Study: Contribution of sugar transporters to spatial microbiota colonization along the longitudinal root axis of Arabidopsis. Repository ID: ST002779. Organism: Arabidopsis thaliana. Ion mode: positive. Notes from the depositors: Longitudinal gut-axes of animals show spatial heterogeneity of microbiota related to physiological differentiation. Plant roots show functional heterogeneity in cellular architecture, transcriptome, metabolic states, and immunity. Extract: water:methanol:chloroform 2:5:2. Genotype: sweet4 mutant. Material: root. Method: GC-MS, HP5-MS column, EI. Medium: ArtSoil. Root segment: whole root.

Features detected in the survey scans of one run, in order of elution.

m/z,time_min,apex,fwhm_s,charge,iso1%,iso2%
125.1,16.70,2.0e3,2,-,-,-
157.1,16.70,1.0e4,3,1,14,11
97.0,16.70,4.5e3,3,-,-,-
229.1,16.70,3.8e3,3,1,27,-
83.0,16.70,3.0e3,3,-,-,-
215.0,16.70,1.9e3,2,-,-,-
218.1,16.76,3.1e3,4,-,-,-
221.1,16.78,2.0e3,2,-,-,-
157.1,16.86,8.0e3,2,1,18,21
82.1,16.86,5.9e3,2,-,-,-
229.1,16.86,3.6e3,2,-,-,-
111.0,16.86,3.2e3,4,-,-,-
201.1,16.86,2.4e3,5,-,-,-
81.1,16.86,1.1e4,2,-,-,-
67.0,16.86,9.2e3,2,-,-,-
262.2,16.86,8.0e3,1,1,23,-
150.1,16.86,5.8e3,2,-,-,-
97.1,16.86,5.7e3,5,-,-,-
109.1,16.86,5.6e3,2,-,-,-
83.1,16.86,5.0e3,6,-,-,-
110.1,16.86,4.9e3,2,-,-,-
94.1,16.86,4.2e3,2,-,-,-
155.1,16.86,4.2e3,2,-,-,-
68.1,16.86,4.1e3,2,-,-,-
136.1,16.86,3.8e3,2,-,-,-
123.1,16.86,3.6e3,1,-,-,-
178.1,16.86,3.3e3,2,-,-,-
139.0,16.86,3.2e3,2,-,-,-
220.2,16.86,3.0e3,2,-,-,-
164.1,16.86,3.0e3,2,-,-,-
151.1,16.86,2.5e3,2,-,-,-
163.1,16.86,2.1e3,2,-,-,-
337.2,16.87,1.6e4,1,1,28,-
96.1,16.87,6.3e3,6,-,-,-
137.1,16.87,2.5e3,5,-,-,-
124.1,16.87,2.4e3,2,-,-,-
84.1,16.89,3.8e3,5,-,-,-
180.1,16.89,2.2e3,2,-,-,-
117.0,16.89,1.7e4,5,1,11,-
339.3,16.89,1.5e4,2,1,31,10
145.0,16.89,6.9e3,6,-,-,-
132.0,16.89,4.2e3,6,-,-,-
98.0,16.89,3.4e3,3,-,-,-
185.0,16.89,3.4e3,5,-,-,-
264.2,16.89,2.5e3,2,-,-,-
129.0,16.90,1.2e4,6,-,-,-
199.1,16.90,2.9e3,6,-,-,-
222.2,16.90,2.8e3,2,-,-,-
257.1,16.90,2.2e3,2,-,-,-
314.3,16.91,1.6e4,2,1,34,10
80.1,16.91,5.5e3,3,-,-,-
262.2,16.91,4.2e3,2,-,-,-
160.1,16.91,2.8e3,2,-,-,-
178.1,16.91,2.5e3,2,-,-,-
164.0,16.91,2.1e3,2,-,-,-
337.2,16.91,7.7e3,2,1,26,-
121.1,16.91,5.5e3,2,-,-,-
150.0,16.91,4.1e3,2,-,-,-
243.0,16.91,2.5e3,3,-,-,-
116.0,16.91,2.2e3,6,-,-,-
93.0,16.92,7.1e3,2,-,-,-
108.1,16.92,6.7e3,2,-,-,-
107.1,16.92,5.6e3,2,-,-,-
135.1,16.92,5.4e3,2,-,-,-
94.1,16.92,4.5e3,2,-,-,-
119.0,16.92,3.6e3,3,-,-,-
136.1,16.92,3.5e3,2,-,-,-
163.1,16.92,2.7e3,2,-,-,-
187.0,16.92,2.0e3,3,-,-,-
95.1,16.92,1.0e4,3,-,-,-
91.0,16.92,5.4e3,2,-,-,-
335.2,16.92,4.6e3,2,-,-,-
122.1,16.92,3.3e3,2,-,-,-
299.0,16.92,2.7e3,2,1,25,24
357.1,16.93,3.1e3,2,1,31,24
101.0,16.93,3.0e3,3,-,-,-
222.2,16.93,2.8e3,2,-,-,-
339.3,16.94,1.2e4,2,1,35,-
264.2,16.94,2.7e3,2,-,-,-
337.2,16.96,5.0e3,2,1,35,-
262.1,16.96,5.5e3,2,1,27,-
217.1,16.97,1.3e4,2,-,-,-
393.2,16.97,3.1e3,2,-,-,-
365.1,16.97,2.6e3,2,-,-,-
364.2,16.97,4.5e3,2,-,-,-
394.2,16.97,3.7e3,2,-,-,-
189.0,16.97,3.5e3,2,-,-,-
305.1,16.97,3.3e3,2,-,-,-
221.1,16.97,2.3e3,6,-,-,-
219.1,16.97,2.2e3,6,-,-,-
172.0,16.97,2.1e3,2,-,-,-
395.1,16.97,2.0e3,2,-,-,-
372.2,16.99,4.6e3,1,1,32,16
86.1,17.05,4.0e3,2,-,-,-
72.1,17.05,1.4e4,2,-,-,-
85.1,17.05,1.3e4,2,-,-,-
105.0,17.05,1.3e4,2,1,14,-
109.1,17.05,1.3e4,2,-,-,-
89.0,17.05,1.2e4,2,-,-,-
99.1,17.05,1.1e4,2,-,-,-
